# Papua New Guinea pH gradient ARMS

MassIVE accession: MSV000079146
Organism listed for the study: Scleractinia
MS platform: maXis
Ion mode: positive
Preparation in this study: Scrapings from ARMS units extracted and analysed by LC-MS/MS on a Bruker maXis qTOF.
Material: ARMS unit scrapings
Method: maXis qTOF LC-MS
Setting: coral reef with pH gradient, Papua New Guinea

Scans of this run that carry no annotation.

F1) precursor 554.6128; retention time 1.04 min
{"mz": [508.8352,506.4273,503.8419,498.8021,494.8718,483.7473,475.8048,447.4792,438.8529,429.8936,421.9829,400.8403,383.8431,370.8576,353.3436,332.0114,168.0657,114.1297,94.1118], "ab": [12,6,19,12,7,16,12,6,11,20,12,7,16,10,16,9,12,17,100]}

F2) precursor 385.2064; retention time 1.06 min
{"mz": [363.4334,314.9041,272.2003,203.1017,194.0050,185.0906,173.1302,167.0805,157.0982,156.1017,155.1165,154.0939,143.0456,141.1012,139.0854,138.0914,130.0844,129.0990,129.0795,127.1221,121.0645,112.0683], "ab": [19,27,24,19,23,70,34,20,19,100,20,26,20,27,37,95,21,19,18,18,23,19]}

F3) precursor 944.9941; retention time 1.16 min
{"mz": [943.2654,918.7760,846.6186,780.6001,727.6817,725.5787,670.8401,524.7925,487.2513], "ab": [83,74,81,100,83,57,95,93,48]}

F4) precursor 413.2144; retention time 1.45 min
{"mz": [385.2190,367.2028,327.8435,326.1796,301.2131,300.2466,300.2045,283.1761,267.1637,262.1518,255.1805,241.1921,239.1503,210.1590,196.1452,184.1087,167.1012,166.1055,142.0893,141.1027,140.1163,124.0753], "ab": [30,29,25,25,23,19,100,36,19,20,26,21,21,19,20,53,22,29,38,50,20,40]}

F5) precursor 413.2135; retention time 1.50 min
{"mz": [326.1878,301.2035,300.2032,283.1744,275.8864,258.1868,256.2150,215.1713,197.1640,184.1089,177.0480,167.0792,166.0977,157.1446,142.0881,141.1004,140.1116,136.0751,124.0760,121.0788,113.1065,97.0667], "ab": [30,51,100,32,17,17,17,18,19,54,24,28,30,16,84,82,16,17,35,20,19,19]}

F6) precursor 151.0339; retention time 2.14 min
{"mz": [137.1125,136.1084,135.1021,134.9456,134.0956,121.0920,120.0823,116.9386,106.0786,105.9987,103.0484,93.0656,91.0511], "ab": [12,18,100,16,37,11,11,11,8,14,8,9,15]}

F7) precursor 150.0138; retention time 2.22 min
{"mz": [150.0122,142.9836,137.0867,136.1001,135.1016,134.9498,134.0961,133.9774,132.0036,110.0109,105.0152,93.0713,90.9750], "ab": [11,6,12,16,100,17,16,17,7,32,12,17,13]}

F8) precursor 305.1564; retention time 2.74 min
{"mz": [305.1566,292.9080,262.9260,260.0040,255.2603,241.0596,240.8866,237.8782,226.9413,214.9262,197.0133,171.0670,163.0293,161.0128,160.0344,149.0584,148.9904], "ab": [100,10,10,4,8,8,11,5,11,8,10,4,12,12,7,11,4]}

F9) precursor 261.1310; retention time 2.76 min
{"mz": [261.1310,243.1497,240.9359,236.9520,232.9254,218.9332,215.9340,194.8653,188.9298,186.9953,186.9191,183.9758,180.9515,180.9140,174.0945,168.9935,164.9636,164.9432,146.0389,131.0383,119.0138,107.0545], "ab": [100,10,11,14,9,9,11,15,11,9,8,13,13,15,10,9,12,6,9,13,16,16]}

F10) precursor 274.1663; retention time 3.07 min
{"mz": [261.1385,240.9549,230.8589,218.8953,214.9207,214.1454,193.9361,192.9314,170.0588,163.9431,158.9252,146.0512,145.0496,144.0435,140.9211,132.9730,127.0057,116.0488,114.1024,112.9256,111.0365,99.9855], "ab": [7,7,8,7,7,7,8,6,6,9,8,9,34,100,6,9,7,13,6,8,7,7]}

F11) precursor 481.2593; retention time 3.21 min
{"mz": [481.2631,479.2981,455.1751,406.8884,382.2197,377.8665,377.2787,366.8717,365.1469,354.8161,343.8543,335.3604,335.0433,313.9692,307.1582,294.8904,268.9465,235.1512,231.1188,224.0723,214.9147,194.9322], "ab": [100,13,17,15,19,24,19,21,19,13,16,17,14,17,15,17,14,22,26,15,18,16]}

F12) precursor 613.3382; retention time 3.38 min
{"mz": [613.3455,574.1999,545.9008,528.1270,527.9028,505.2826,497.4042,475.8146,460.4342,437.4043,410.1750,395.9117,389.3380,384.9912,327.1491,327.0555,325.1256,272.1612,214.9731,201.1271,199.1450,107.9688], "ab": [100,6,18,13,17,10,13,16,24,15,12,13,15,13,16,18,17,5,13,22,19,6]}

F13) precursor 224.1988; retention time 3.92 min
{"mz": [224.2005,215.1918,214.0868,208.2065,206.9231,180.9408,166.9507,158.9687,151.9443,144.0042,141.0414,138.9785,136.9541,128.1407,119.9645,117.9761,108.0493,101.9484,98.9582,98.0004,97.9669,97.0863], "ab": [100,18,15,15,20,15,14,16,15,13,19,13,13,13,16,12,16,56,15,15,15,20]}

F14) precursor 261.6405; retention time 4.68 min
{"mz": [244.1250,230.0185,228.1088,225.1547,215.1157,213.1325,210.0984,206.0649,190.0831,181.1093,163.9707,161.1237,157.1046,113.9831], "ab": [75,75,78,71,79,76,100,75,82,94,72,92,76,81]}

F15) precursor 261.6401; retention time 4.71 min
{"mz": [246.0038,244.1282,241.1120,238.9444,228.0638,220.9401,219.0273,218.9125,216.9646,190.9430,182.9918,173.1373,161.1314,152.9517,125.0327,114.9221,112.0051,111.0614,111.0425], "ab": [39,100,65,57,75,80,87,68,94,75,62,48,99,62,62,68,45,62,75]}

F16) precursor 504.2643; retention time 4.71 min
{"mz": [504.2600,502.4474,487.2647,486.2668,474.7206,447.1388,415.1755,409.0466,393.0138,385.4008,375.6836,363.3196,362.3832,327.3647,324.0531,303.2985,253.0994,250.1697,189.0419,173.0771,149.0875,145.1024], "ab": [100,15,12,15,13,22,13,20,10,15,14,18,17,20,13,10,10,11,14,19,19,17]}

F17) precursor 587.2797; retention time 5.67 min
{"mz": [585.1536,584.1349,520.3169,504.2230,465.9983,460.9212,444.3410,440.2101,439.2001,438.1975,437.1896,401.2319,383.2127,350.9021,349.1781,336.1993,307.0782,297.1368,174.0790,173.0794,136.0614,121.1030], "ab": [14,12,10,12,11,16,16,11,20,49,100,10,17,12,11,10,9,12,13,62,15,15]}

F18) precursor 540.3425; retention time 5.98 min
{"mz": [538.3098,515.2458,477.2363,451.4939,442.4854,437.1805,428.0407,395.9996,395.4733,310.1519,309.1713,301.9285,278.8908,259.1935,258.1085,247.1828,184.1078,184.0717,173.0803,166.0626,124.9975,104.1062], "ab": [10,12,16,14,12,10,12,18,22,11,12,12,12,16,10,15,11,100,12,16,12,30]}

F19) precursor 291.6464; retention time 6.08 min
{"mz": [271.1152,254.9949,240.1039,228.9881,212.9618,211.9697,197.0640,192.9560,185.0766,184.1113,184.0739,180.9569,166.0658,156.9131,154.0568,145.0357,136.9377,132.0842,124.9997,121.0156,112.9905,104.1067], "ab": [19,33,42,18,19,20,19,58,27,19,100,23,24,17,18,17,20,22,29,17,41,17]}

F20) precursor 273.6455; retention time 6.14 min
{"mz": [258.1243,252.0027,240.0353,239.0185,231.1162,228.9760,226.0163,224.0459,211.9987,211.1505,210.9664,198.9649,192.9566,186.9250,184.0724,180.9555,166.0650,162.9460,154.9449,141.0016,112.9511,104.1039], "ab": [36,40,38,36,35,34,38,35,33,33,100,36,33,57,37,44,32,62,33,32,36,47]}

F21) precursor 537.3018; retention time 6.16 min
{"mz": [537.3027,530.8290,507.1949,477.2830,475.2892,471.2502,451.0830,448.3145,432.2460,375.2446,325.1652,318.9792,305.9284,290.1492,274.9196,271.9939,199.0327,184.0740,174.0790,132.0991,105.1093,104.1060], "ab": [100,12,13,9,18,9,13,12,10,10,9,13,10,9,12,14,10,12,9,16,9,23]}

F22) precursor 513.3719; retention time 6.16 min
{"mz": [405.0602,377.2249,350.8836,333.2537,295.2086,261.2735,261.2175,249.1827,249.1481,244.2219,198.9682,195.0435,185.0737,184.0746,177.1622,167.0666,149.0999,124.9983,107.9660,105.1103,104.1058,98.9821], "ab": [19,16,13,13,16,13,15,14,13,16,17,17,14,75,13,13,16,18,16,15,100,16]}

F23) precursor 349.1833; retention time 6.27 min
{"mz": [349.1805,247.9091,242.3008,219.8623,190.9738,176.0357,167.9941], "ab": [100,19,17,21,19,14,10]}

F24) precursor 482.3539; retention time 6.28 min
{"mz": [482.3576,439.4343,423.2610,415.2212,413.2324,405.1607,390.8440,363.2903,347.0916,335.1969,270.2115,269.1983,243.0883,237.1119,217.0971,192.9425,184.0978,184.0702,172.9624,158.9666,105.1076,104.1054], "ab": [26,16,13,16,16,14,13,15,15,20,12,16,14,13,17,16,12,30,18,14,17,100]}

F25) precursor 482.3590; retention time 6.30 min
{"mz": [464.3278,423.3187,411.0979,405.1731,345.1690,340.2813,290.8915,280.8909,274.8663,239.2644,222.1220,216.9864,184.0723,167.1023,166.0645,157.0847,139.1427,124.9990,111.1180,105.1010,104.1055,98.9833], "ab": [12,14,13,17,14,18,15,12,13,12,12,16,79,12,15,12,12,31,17,14,100,13]}

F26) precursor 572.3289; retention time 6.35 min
{"mz": [569.2045,513.1833,505.3421,504.3474,502.2684,497.2720,484.3799,453.1276,447.2760,446.2715,445.2661,427.3204,423.2220,387.1427,339.2355,305.1636,300.0709,287.9030,279.1568,272.9437,184.0770,104.1050], "ab": [13,13,23,58,13,13,13,15,13,46,100,18,26,12,15,13,13,15,12,15,31,77]}

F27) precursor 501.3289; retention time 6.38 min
{"mz": [499.2414,446.2756,445.2667,445.2035,444.2646,443.2432,391.1758,371.1784,353.2451,337.8888,328.1593,299.3033,249.9289,245.0665,228.9557,226.9485,159.9648,158.9624,151.1439,139.0135,135.0008,104.1061], "ab": [17,13,100,14,24,20,17,15,18,13,19,14,14,14,15,19,15,19,14,17,14,40]}

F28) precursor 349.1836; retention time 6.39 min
{"mz": [349.1851,337.8472,307.2003,291.2180,244.9223,233.0929,231.0525,209.2027,205.1095,176.9768,162.9151], "ab": [100,22,14,15,9,17,17,21,11,15,19]}

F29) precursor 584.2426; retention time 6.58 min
{"mz": [584.2358,569.2659,553.1280,529.1709,525.2911,459.2594,457.2678,438.2418,378.1573,367.8221,365.1817,365.1361,335.2588,288.9472,243.9454,242.9579,226.9492,221.1419,184.0725,129.0482,104.1066,99.1169], "ab": [24,8,10,11,8,9,9,8,7,13,9,11,8,9,8,8,9,9,18,8,100,10]}

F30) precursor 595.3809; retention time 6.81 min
{"mz": [595.3818,591.8260,517.3723,489.2710,481.2918,461.8619,453.3473,416.9787,409.2285,405.2204,392.8883,379.2183,368.9105,356.2274,342.8921,337.1343,332.9414,308.1638,304.9094,288.9260,268.0206,105.1114], "ab": [100,12,13,21,9,11,9,10,13,15,11,17,9,9,10,13,10,10,16,9,10,13]}

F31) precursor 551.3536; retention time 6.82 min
{"mz": [551.3545,549.3848,535.4796,497.3202,489.2710,440.1810,397.2317,392.2732,366.1901,271.3215,263.9181,262.9160,259.1130,247.9089,244.1194,185.0811,184.0744,173.0840,142.0598,124.9929,107.9668,104.1056], "ab": [100,12,9,9,11,8,10,9,10,8,9,10,8,8,8,10,90,10,9,10,11,20]}

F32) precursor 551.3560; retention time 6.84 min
{"mz": [551.3542,509.2679,492.3442,482.9219,400.9372,395.3341,370.3493,369.3388,340.8756,326.9406,320.2353,314.1283,310.9231,290.8888,288.9191,262.9200,194.9380,185.0752,184.0737,173.0827,124.9993,104.1038], "ab": [58,6,6,7,6,5,6,11,5,5,8,5,5,6,7,7,5,7,100,6,7,6]}

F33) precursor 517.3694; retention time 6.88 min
{"mz": [517.3708,515.7918,515.2947,469.2089,460.3063,459.2946,458.4891,457.2671,454.8104,441.2715,430.2746,386.8250,345.2325,338.8942,335.2513,230.9587,226.0280,200.9522,194.9323,181.0910,167.1052,145.0596], "ab": [100,8,5,7,10,8,9,8,7,7,8,7,6,9,8,9,14,11,6,11,12,9]}

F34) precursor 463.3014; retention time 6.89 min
{"mz": [463.3035,461.4385,433.2108,405.3406,401.8661,377.2018,338.1436,337.1671,337.1415,307.2178,300.1773,294.3168,277.1714,256.9104,253.1981,248.9315,243.1160,194.9351,184.0868,144.9254,139.0280,107.9626], "ab": [100,7,6,9,7,7,9,7,9,6,10,8,10,10,8,9,8,7,13,6,13,12]}

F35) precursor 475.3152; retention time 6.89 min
{"mz": [475.3136,473.3449,459.3461,457.2924,445.1974,417.2835,416.0080,405.1603,387.3223,387.1578,357.1708,342.8147,339.1581,338.8686,317.9741,307.1585,272.9137,266.8326,256.9075,220.9257,200.0589,122.9773], "ab": [39,100,16,20,10,13,11,11,12,18,14,14,11,10,15,18,15,16,14,16,20,13]}

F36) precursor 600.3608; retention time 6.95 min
{"mz": [548.8539,535.3862,533.3783,532.3692,481.2401,476.3173,474.3048,473.2994,473.2187,471.2812,452.2511,451.2616,387.0174,383.1861,352.2013,332.2196,321.8938,289.9225,274.0298,262.9332,105.1085,104.1060], "ab": [7,7,41,65,8,8,27,100,7,8,12,8,7,8,7,7,7,7,7,7,9,33]}

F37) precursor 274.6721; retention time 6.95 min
{"mz": [258.0427,254.9972,252.0297,240.0231,236.9788,228.9731,226.0134,224.9435,211.9611,210.9668,192.9580,184.0728,180.9582,170.9621,162.9421,158.0421,139.0305,136.9352,131.0014,112.9926,104.1072,99.9927], "ab": [23,32,20,17,18,19,18,19,18,51,36,100,27,17,22,20,39,22,26,70,74,23]}

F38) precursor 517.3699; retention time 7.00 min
{"mz": [517.3688,515.3179,514.3606,474.3016,473.2912,461.2980,457.3036,445.7062,439.2796,430.2917,429.2752,422.7823,398.2721,385.1833,368.8727,354.9030,314.9015,277.0956,237.1427,235.1090,200.9525,104.1039], "ab": [100,11,13,8,8,10,9,11,8,10,13,9,7,7,9,12,6,10,11,12,9,10]}

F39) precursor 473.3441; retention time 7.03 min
{"mz": [473.3423,457.3191,405.1924,403.2038,391.1270,388.1609,384.4020,359.1519,343.2312,336.3235,320.8979,305.1110,287.1062,249.1608,242.9267,207.0751,189.1435,173.0722,163.1591,135.0049,129.9881,101.9484], "ab": [100,8,5,11,5,4,6,9,6,5,8,4,11,8,10,10,6,8,10,6,6,10]}

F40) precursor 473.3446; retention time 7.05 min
{"mz": [460.7711,457.2860,451.2641,448.2379,445.1715,429.3373,425.2399,423.1863,406.2500,375.1322,326.1811,310.8839,293.2452,274.1245,244.9219,244.7537,207.1808,194.1104,135.0023,104.1118], "ab": [25,78,47,47,66,51,35,100,57,32,60,72,60,65,81,66,72,50,85,81]}

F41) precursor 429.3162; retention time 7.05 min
{"mz": [429.3157,422.4129,410.4365,385.1626,359.2683,355.1463,316.1591,311.2843,266.9005,212.9409,186.9218,173.0798,158.9626,128.9575], "ab": [100,4,11,16,6,7,8,19,9,5,11,8,12,10]}

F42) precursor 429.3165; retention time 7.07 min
{"mz": [429.3165,427.3571,427.3283,426.8553,421.0815,410.1714,391.1627,389.1611,371.2040,342.2072,329.1973,315.2334,313.0922,311.2937,305.1112,285.2412,231.2039,158.9645,147.1163,114.9715,107.9689,92.9641], "ab": [100,13,10,11,10,16,15,10,14,9,17,10,13,15,10,10,12,17,13,10,9,11]}

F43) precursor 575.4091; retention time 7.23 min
{"mz": [575.4092,556.3157,529.3542,527.9495,515.4037,511.8586,505.1806,407.2506,404.2679,395.2988,392.8927,389.2561,352.8289,350.1797,321.1622,314.9615,288.9236,277.1784,268.9601,226.9598,135.0027,104.1039], "ab": [100,8,10,11,8,7,10,12,11,9,8,10,8,8,8,12,9,10,8,8,13,10]}

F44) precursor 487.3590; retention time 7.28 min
{"mz": [487.3584,471.3112,440.1355,430.4030,427.3284,422.7944,420.1713,388.1731,367.2041,367.1507,365.1476,361.1805,328.1979,325.1942,295.1268,237.1457,218.9219,185.1741,184.8573,131.9630,121.0966,97.1062], "ab": [100,18,11,11,12,16,10,10,13,12,14,21,12,11,12,12,14,20,13,12,12,13]}

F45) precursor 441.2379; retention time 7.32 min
{"mz": [439.2190,424.2499,399.2232,371.1632,368.8969,367.2016,367.1646,355.1479,331.1151,328.2279,323.2317,295.7676,261.1235,249.1584,236.9259,218.9581,207.0904,181.0838,168.9376,162.9464,141.1557,104.1063], "ab": [56,60,58,24,38,56,80,50,30,56,54,44,39,51,70,48,67,59,54,64,54,100]}

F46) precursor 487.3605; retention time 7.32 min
{"mz": [487.3647,457.3073,455.1903,431.8467,431.2142,404.1973,401.3056,368.1978,368.1861,367.1823,361.1742,353.1629,337.1942,324.9012,322.7810,300.9032,220.9356,207.0961,194.9332,181.0516,139.0357,107.9672], "ab": [100,16,10,11,12,10,12,12,17,12,17,13,12,18,11,13,17,15,13,15,15,12]}

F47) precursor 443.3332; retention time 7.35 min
{"mz": [443.3340,441.3053,441.2258,391.2965,385.2378,358.2401,356.1788,332.8908,313.2050,309.1186,296.8902,287.1266,281.1853,271.1479,262.1430,261.1290,253.0748,240.0723,205.9485,188.9193,173.0540,107.9689], "ab": [100,9,7,8,8,7,8,9,11,8,7,8,8,8,9,9,10,9,8,9,11,7]}

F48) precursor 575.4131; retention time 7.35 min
{"mz": [575.4118,558.4769,515.9686,515.3629,513.3291,504.7824,496.8813,421.1550,405.2167,397.3748,378.8737,311.2532,311.1233,289.1536,288.9351,254.9303,244.2097,226.9555,195.1020,155.1084,146.9764,137.0546], "ab": [100,15,15,14,24,15,13,18,14,14,14,14,16,17,17,16,15,18,15,16,14,15]}

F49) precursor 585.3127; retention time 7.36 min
{"mz": [585.3146,567.3065,524.3379,517.3845,493.2590,449.2930,389.3503,382.8314,369.3322,358.2099,357.2802,243.9268,236.1506,235.1272,226.9489,218.9190,217.9894,216.9823,198.9741,159.0795,147.1164,146.9812], "ab": [100,13,13,17,15,12,18,17,18,13,12,12,16,13,14,13,20,24,98,16,15,14]}

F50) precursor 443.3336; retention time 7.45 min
{"mz": [443.3351,441.2927,406.2108,397.2161,395.0612,374.3125,329.8440,312.1913,241.7434,236.0283,220.9318,219.0691,209.1079,174.0739,168.9343,157.0153,135.1090], "ab": [100,5,4,5,4,5,2,6,4,5,4,5,5,6,6,7,7]}

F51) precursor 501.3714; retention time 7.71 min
{"mz": [501.3747,486.3419,485.3558,453.2280,436.2060,410.2310,392.8483,381.3406,378.8922,368.3215,367.1765,363.1908,359.2608,333.1733,326.2747,307.9119,301.7029,301.2157,299.1840,265.0764,224.0811,158.9662], "ab": [100,13,14,6,13,12,8,7,11,9,20,10,12,14,10,10,15,10,11,19,15,12]}

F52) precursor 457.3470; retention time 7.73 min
{"mz": [457.3468,454.8435,397.2587,397.1278,389.2864,387.2472,375.1899,369.2271,339.1134,331.2132,301.0912,295.1883,293.1259,283.1034,261.1232,256.9004,233.1532,223.9380,184.0567,180.1118], "ab": [100,13,8,10,9,8,10,10,10,11,9,11,14,9,11,8,9,17,12,15]}

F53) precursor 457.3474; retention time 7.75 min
{"mz": [457.3465,455.3022,440.8654,417.2341,402.2965,389.2512,375.1361,369.2311,332.2222,313.1932,305.8758,304.8915,295.1808,250.9385,250.1320,128.9553,98.9919], "ab": [100,12,9,6,5,7,7,9,9,9,8,9,6,4,9,10,8]}

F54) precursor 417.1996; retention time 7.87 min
{"mz": [415.2335,414.4147,358.1649,350.4182,350.2161,349.3721,349.2116,334.1703,317.2048,299.1579,287.1908,268.9274,189.0890,160.0197,155.0093,150.1289,147.0778], "ab": [10,16,10,5,50,13,100,9,12,12,8,11,10,12,15,18,19]}

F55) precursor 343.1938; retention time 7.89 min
{"mz": [343.1962,325.1786,321.1764,299.1913,289.1841,263.0880,259.2061,241.1219,211.0643,203.1363,185.0549,183.0287,179.1040,159.1196,153.0210,148.1150,137.0313,132.9926,130.9999,106.0030,105.0013,92.0606], "ab": [100,26,16,18,16,24,16,17,15,15,16,16,18,16,24,15,17,16,15,15,26,15]}

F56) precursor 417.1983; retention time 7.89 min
{"mz": [415.3319,414.3214,397.3153,397.2439,379.2690,374.2509,358.1610,351.2307,350.2117,349.2097,347.2251,343.1909,331.2190,327.2143,325.0291,239.0927,237.0568,235.0448,216.9886,211.0810,189.0342,172.9886], "ab": [7,8,9,6,9,6,7,6,38,100,6,5,7,7,8,7,7,8,7,7,8,11]}

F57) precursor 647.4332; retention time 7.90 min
{"mz": [577.1182,547.3765,515.3268,492.1414,465.2430,364.1784,362.2066,361.2065,361.1502,349.2083,345.1919,344.1991,343.1956,337.2515,327.2159,291.1741,289.1502,270.9808,255.0352,242.9238,199.0554,136.0871], "ab": [11,14,15,14,13,11,14,57,15,11,11,27,100,11,13,17,12,17,14,15,11,12]}

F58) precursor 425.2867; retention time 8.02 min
{"mz": [425.2854,423.7205,423.2281,419.8825,406.2317,382.2055,374.1670,358.8399,357.1379,323.1774,311.3170,311.2468,302.1433,295.2983,289.0222,287.0732,277.0894,253.1291,220.9290,189.0158,171.0026,167.0979], "ab": [100,7,8,6,10,7,5,10,10,7,6,6,7,9,10,5,10,12,17,8,10,8]}

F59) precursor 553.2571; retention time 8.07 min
{"mz": [553.2508,551.2606,530.3195,515.3437,489.3539,489.1998,487.3396,476.1876,466.2899,419.1835,392.8365,353.1534,350.8945,349.2101,341.1065,326.8573,281.0645,263.1745,212.9526,184.0721,173.0798,104.1080], "ab": [100,16,21,11,18,14,15,13,11,27,12,12,11,13,16,11,12,12,14,21,11,32]}

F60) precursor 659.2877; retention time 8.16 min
{"mz": [659.2856,641.7963,600.5482,573.0654,527.7839,502.8830,497.1689,477.8701,465.4012,452.8301,431.2326,398.9309,395.2862,375.2328,345.2729,336.9221,304.2701,247.1635,244.1440,226.9504,177.0905,158.9613], "ab": [100,12,14,14,15,12,13,13,12,14,12,14,13,15,12,20,17,13,16,19,12,14]}
